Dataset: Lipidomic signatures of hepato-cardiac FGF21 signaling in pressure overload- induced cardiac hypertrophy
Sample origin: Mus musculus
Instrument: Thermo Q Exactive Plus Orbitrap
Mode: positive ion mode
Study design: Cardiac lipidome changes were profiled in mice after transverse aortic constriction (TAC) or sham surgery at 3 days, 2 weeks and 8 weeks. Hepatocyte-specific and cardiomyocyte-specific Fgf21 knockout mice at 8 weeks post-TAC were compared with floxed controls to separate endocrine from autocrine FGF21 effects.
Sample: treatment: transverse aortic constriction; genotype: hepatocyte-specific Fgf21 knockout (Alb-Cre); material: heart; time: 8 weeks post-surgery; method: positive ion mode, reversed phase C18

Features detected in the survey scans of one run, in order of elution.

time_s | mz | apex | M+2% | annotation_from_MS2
1141 | 239.2230 | 5.3e6 | - |
1141 | 247.1918 | 5.2e6 | - |
1141 | 200.1396 | 5.0e6 | - | C9H18N3O2+
1141 | 280.2019 | 5.0e6 | - |
1141 | 300.2070 | 4.9e6 | - |
1141 | 233.1762 | 4.8e6 | - |
1141 | 249.1711 | 4.8e6 | - |
1141 | 287.2230 | 4.7e6 | - |
1141 | 154.1341 | 4.6e6 | - |
1141 | 265.2386 | 4.6e6 | - |
1141 | 281.2335 | 4.4e6 | - |
1141 | 150.1280 | 4.3e6 | - | C10H16N+
1141 | 267.1815 | 4.2e6 | - |
1141 | 274.2278 | 4.1e6 | - |
1141 | 253.2386 | 4.0e6 | - |
1141 | 266.1863 | 4.0e6 | - |
1141 | 304.2495 | 3.9e6 | - |
1141 | 164.1185 | 3.8e6 | - |
1141 | 279.2283 | 3.8e6 | - |
1141 | 168.1497 | 3.7e6 | - | C9H18N3+
1141 | 157.1701 | 3.7e6 | - |
1141 | 288.2434 | 3.7e6 | - |
1141 | 261.2074 | 3.6e6 | - |
1141 | 152.1184 | 3.5e6 | - |
1141 | 284.2121 | 3.4e6 | - |
1141 | 185.2014 | 3.3e6 | - |
1141 | 238.2025 | 3.3e6 | - |
1141 | 212.1395 | 3.3e6 | - |
1141 | 266.1975 | 3.2e6 | - |
1141 | 261.1599 | 3.2e6 | - |
1141 | 167.1545 | 3.1e6 | - |
1141 | 268.2019 | 2.9e6 | - |
1141 | 209.2014 | 2.8e6 | - |
1141 | 165.1025 | 2.8e6 | - |
1141 | 226.1551 | 2.8e6 | - |
1141 | 207.1606 | 2.8e6 | - |
1141 | 224.2122 | 2.8e6 | - |
1141 | 272.2121 | 2.7e6 | - |
1141 | 278.1976 | 2.7e6 | - |
1141 | 221.2015 | 2.7e6 | - |
1141 | 209.1762 | 2.5e6 | - |
1141 | 293.2448 | 2.5e6 | - |
1141 | 183.1131 | 2.5e6 | - |
1141 | 289.2386 | 2.5e6 | - |
1141 | 264.1707 | 2.5e6 | - |
1141 | 268.2382 | 2.5e6 | - |
1141 | 296.2444 | 2.4e6 | - |
1141 | 240.2183 | 2.4e6 | - |
1141 | 196.1528 | 2.4e6 | - |
1141 | 212.2122 | 2.3e6 | - |
1141 | 281.1972 | 2.3e6 | - |
1141 | 198.1967 | 2.3e6 | - |
1141 | 318.2652 | 2.3e6 | - |
1141 | 346.2602 | 2.2e6 | - |
1141 | 235.1556 | 2.2e6 | - |
1141 | 262.2027 | 2.1e6 | - |
1141 | 171.1858 | 2.1e6 | - |
1141 | 254.1499 | 2.1e6 | - |
1141 | 219.1605 | 2.1e6 | - |
1141 | 193.1450 | 2.0e6 | - |
1141 | 305.2699 | 2.0e6 | - |
1141 | 316.2384 | 2.0e6 | - |
1141 | 214.1915 | 2.0e6 | - |
1141 | 317.2336 | 2.0e6 | - |
1141 | 308.2444 | 1.9e6 | - |
1141 | 216.1497 | 1.9e6 | - |
1141 | 318.2289 | 1.8e6 | - |
1141 | 181.1449 | 1.8e6 | - |
1141 | 289.2023 | 1.8e6 | - |
1141 | 295.2492 | 1.7e6 | - |
1141 | 224.1870 | 1.7e6 | - |
1141 | 232.1446 | 1.7e6 | - |
1141 | 269.1971 | 1.7e6 | - |
1141 | 279.2542 | 1.7e6 | - |
1141 | 303.2543 | 1.6e6 | - |
1141 | 361.3075 | 1.6e6 | - |
1141 | 295.2128 | 1.6e6 | - |
1141 | 297.2285 | 1.6e6 | - |
1141 | 250.1551 | 1.6e6 | - |
1141 | 320.2446 | 1.6e6 | - |
1141 | 236.1397 | 1.6e6 | - |
1141 | 236.2122 | 1.5e6 | - |
1141 | 322.2489 | 1.5e6 | - |
1141 | 282.2176 | 1.4e6 | - |
1141 | 286.2277 | 1.4e6 | - |
1141 | 309.2760 | 1.4e6 | - |
1141 | 198.1240 | 1.4e6 | - |
1141 | 265.1660 | 1.3e6 | - |
1141 | 239.1502 | 1.3e6 | - |
1141 | 248.1870 | 1.3e6 | - |
1141 | 157.0973 | 1.3e6 | - |
1141 | 170.1290 | 1.3e6 | - |
1141 | 207.1130 | 1.3e6 | - |
1142 | 246.1966 | 5.8e7 | - | C15H24N3+
1142 | 232.1810 | 3.0e7 | - | C14H22N3+
1142 | 263.2231 | 2.4e7 | 11 |
1142 | 249.2074 | 2.1e7 | - |
1142 | 248.2122 | 1.9e7 | 16 |
1142 | 250.2026 | 1.6e7 | - |
1142 | 265.2023 | 1.5e7 | - |
1142 | 235.1919 | 1.3e7 | - | C13H23N4+
1142 | 206.1654 | 1.3e7 | - |
1142 | 229.1701 | 1.3e7 | - |
1142 | 211.1917 | 1.2e7 | - | C11H23N4+
1142 | 195.1858 | 1.2e7 | - |
1142 | 248.1759 | 1.1e7 | - |
1142 | 186.1239 | 9.7e6 | - |
1142 | 251.2230 | 9.6e6 | - |
1142 | 212.1759 | 9.2e6 | - |
1142 | 237.2073 | 9.0e6 | - |
1142 | 262.1915 | 8.9e6 | - |
1142 | 223.1918 | 8.6e6 | - | C12H23N4+
1142 | 279.2179 | 8.5e6 | - |
1142 | 262.2278 | 7.4e6 | - |
1142 | 267.2542 | 7.2e6 | - |
1142 | 214.1552 | 7.2e6 | - |
1142 | 253.2023 | 7.2e6 | - |
1142 | 278.2227 | 6.9e6 | - |
1142 | 198.1603 | 5.4e6 | - |
1142 | 267.2179 | 5.4e6 | - |
1142 | 239.1866 | 5.3e6 | - |
1142 | 184.1446 | 5.3e6 | - | C9H18N3O+
1142 | 280.2131 | 5.1e6 | - |
1142 | 295.2604 | 4.8e6 | - |
1142 | 207.1858 | 4.5e6 | - |
1142 | 224.1395 | 4.5e6 | - |
1142 | 263.1755 | 4.4e6 | - |
1142 | 181.1701 | 4.3e6 | - |
1142 | 263.1867 | 4.0e6 | - |
1142 | 225.1711 | 3.3e6 | - |
1142 | 294.2289 | 2.9e6 | - |
1142 | 255.1815 | 2.8e6 | - |
1142 | 201.1236 | 2.6e6 | - |
1142 | 307.2492 | 2.5e6 | - |
1142 | 252.1818 | 2.4e6 | - |
1142 | 292.2385 | 2.1e6 | - |
1142 | 281.2447 | 2.0e6 | - |
1142 | 222.1695 | 1.9e6 | - |
1142 | 173.1287 | 1.9e6 | - |
1142 | 223.1553 | 1.8e6 | - |
1142 | 304.2132 | 1.6e6 | - |
1142 | 283.2128 | 1.6e6 | - |
1142 | 264.1820 | 1.6e6 | - |
1142 | 268.2131 | 1.5e6 | - |
1142 | 180.1133 | 1.4e6 | - |
1142 | 282.2287 | 1.3e6 | - |
1144 | 264.2071 | 2.2e7 | 11 |
1144 | 168.1134 | 4.1e6 | - |
1144 | 182.1291 | 4.1e6 | - |
1144 | 279.2291 | 2.9e6 | - |
1144 | 211.1555 | 2.0e6 | - |
